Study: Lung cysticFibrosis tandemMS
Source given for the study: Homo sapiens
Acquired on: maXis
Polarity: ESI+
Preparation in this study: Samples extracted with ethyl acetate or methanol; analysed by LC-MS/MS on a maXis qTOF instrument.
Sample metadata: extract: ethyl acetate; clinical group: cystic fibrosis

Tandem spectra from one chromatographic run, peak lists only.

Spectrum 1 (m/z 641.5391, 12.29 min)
MZ|Relative intensity
639.409|100.0
639.320|9.2
592.381|9.0
639.265|9.0
341.323|8.5
426.805|8.3
97.102|8.1
286.133|7.9
430.913|7.8
352.905|7.6
508.945|7.6
256.214|7.5
360.306|7.4
481.267|7.4
603.527|7.4
158.965|7.2
497.990|7.2
517.417|6.9
313.266|6.8
454.346|6.8
287.235|6.7
353.402|6.7

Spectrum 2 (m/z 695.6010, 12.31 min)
MZ|Relative intensity
693.482|100.0
693.548|81.3
327.228|64.1
693.414|61.7
327.888|56.2
175.154|45.3
679.533|41.4
692.540|39.8
161.128|39.0
251.179|39.0
510.720|39.0
106.073|38.3
287.269|35.1
370.361|35.1
467.435|35.1
472.898|35.1
624.956|35.1
677.580|34.4
693.372|34.4
328.230|32.8
389.300|32.8
367.369|32.0

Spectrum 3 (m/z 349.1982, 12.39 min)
MZ|Relative intensity
249.099|100.0
150.008|98.3
302.324|88.3
279.339|83.3
238.903|78.3
151.094|76.7
347.173|76.7
290.243|70.0
231.075|66.7
291.145|66.7
347.121|63.3
248.289|60.0
346.351|58.3

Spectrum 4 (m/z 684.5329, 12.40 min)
MZ|Relative intensity
226.949|100.0
615.504|65.5
359.031|58.8
616.554|58.0
361.032|56.3
312.203|52.9
429.081|52.9
360.027|51.2
271.183|49.6
331.185|49.6
665.463|49.6
360.329|48.7
149.041|47.1
225.036|47.1
341.017|47.1
544.072|47.1
484.366|46.2
447.889|45.4
310.848|44.5
355.087|44.5
155.082|42.9
265.963|42.9

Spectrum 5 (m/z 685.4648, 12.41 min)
MZ|Relative intensity
683.430|100.0
683.498|19.6
617.518|11.4
618.500|8.5
616.558|8.1
355.074|7.7
683.963|7.3
510.967|7.1
617.334|7.1
682.726|7.0
173.077|6.7
448.449|6.7
282.056|6.2
285.017|6.2
371.100|6.1
343.019|6.0
149.130|5.9
263.232|5.9
391.202|5.7
616.509|5.7
293.162|5.6
147.067|5.5

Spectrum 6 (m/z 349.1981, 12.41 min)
MZ|Relative intensity
304.261|100.0
347.092|94.5
347.139|87.3
174.998|83.6
183.077|83.6
281.929|81.8
191.087|74.6
279.120|70.9
347.348|69.1
324.937|67.3
347.168|65.5
283.216|63.7
287.164|63.7
304.098|63.7

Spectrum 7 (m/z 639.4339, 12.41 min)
MZ|Relative intensity
569.313|100.0
637.494|78.6
637.443|74.5
637.388|62.3
315.266|60.2
611.136|60.2
637.918|59.2
177.118|56.1
366.384|56.1
514.300|56.1
243.116|55.1
569.388|55.1
637.534|55.1
257.110|53.1
636.431|52.0
263.077|48.0
497.245|48.0
532.473|48.0
618.611|48.0
226.959|46.9
343.159|46.9
389.288|46.9

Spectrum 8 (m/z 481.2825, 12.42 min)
MZ|Relative intensity
441.295|100.0
442.297|62.1
474.803|36.3
479.174|34.7
210.113|31.1
384.295|30.0
227.217|27.5
277.785|27.5
287.117|25.9
479.013|25.4
389.194|24.9
479.340|24.4
162.941|22.8
280.964|22.8
280.168|22.3
186.128|21.8
439.279|21.2
442.336|21.2
447.174|19.7
127.148|18.7
183.061|18.7

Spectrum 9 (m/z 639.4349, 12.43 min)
MZ|Relative intensity
569.310|100.0
570.312|46.3
193.042|40.1
637.380|40.1
200.152|36.1
265.960|36.1
513.271|36.1
268.298|35.4
160.966|34.7
545.075|34.7
599.491|34.0
197.974|33.3
259.110|33.3
572.866|32.7
283.260|32.0
364.316|32.0
431.912|32.0
310.301|31.3
401.930|31.3
634.610|31.3
287.140|30.6
554.357|30.6

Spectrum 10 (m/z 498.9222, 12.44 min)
MZ|Relative intensity
226.952|100.0
175.018|23.7
362.923|20.9
496.273|18.5
497.378|14.4
203.956|13.9
476.966|12.9
259.113|12.4
120.995|12.0
122.096|11.5
438.249|11.5
194.885|11.3
463.273|11.3
227.952|10.9
363.045|10.9
418.384|10.9
315.170|10.7
431.177|10.7
463.770|10.7
345.100|10.5
428.146|10.5
437.242|10.5

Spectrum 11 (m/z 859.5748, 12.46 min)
MZ|Relative intensity
226.953|100.0
146.983|46.8
808.607|36.3
857.566|30.2
109.107|28.6
175.955|27.0
498.903|26.2
243.939|25.0
573.172|24.6
857.676|24.6
441.298|23.8
855.208|23.8
728.534|23.4
197.099|22.6
405.240|22.6
710.629|21.8
740.574|21.4
430.914|21.0
103.947|20.6
265.962|20.6
610.138|20.6
626.524|20.6

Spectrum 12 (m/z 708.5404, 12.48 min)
MZ|Relative intensity
495.264|100.0
551.327|37.1
663.452|36.1
664.459|29.7
496.270|20.7
607.390|19.6
641.506|19.4
439.206|19.2
226.951|18.6
184.073|16.5
705.553|15.4
552.334|12.9
150.091|12.4
609.402|12.4
664.710|12.4
706.520|12.2
642.520|12.0
496.350|11.8
706.599|11.6
349.197|11.4
401.935|11.4
514.327|11.4
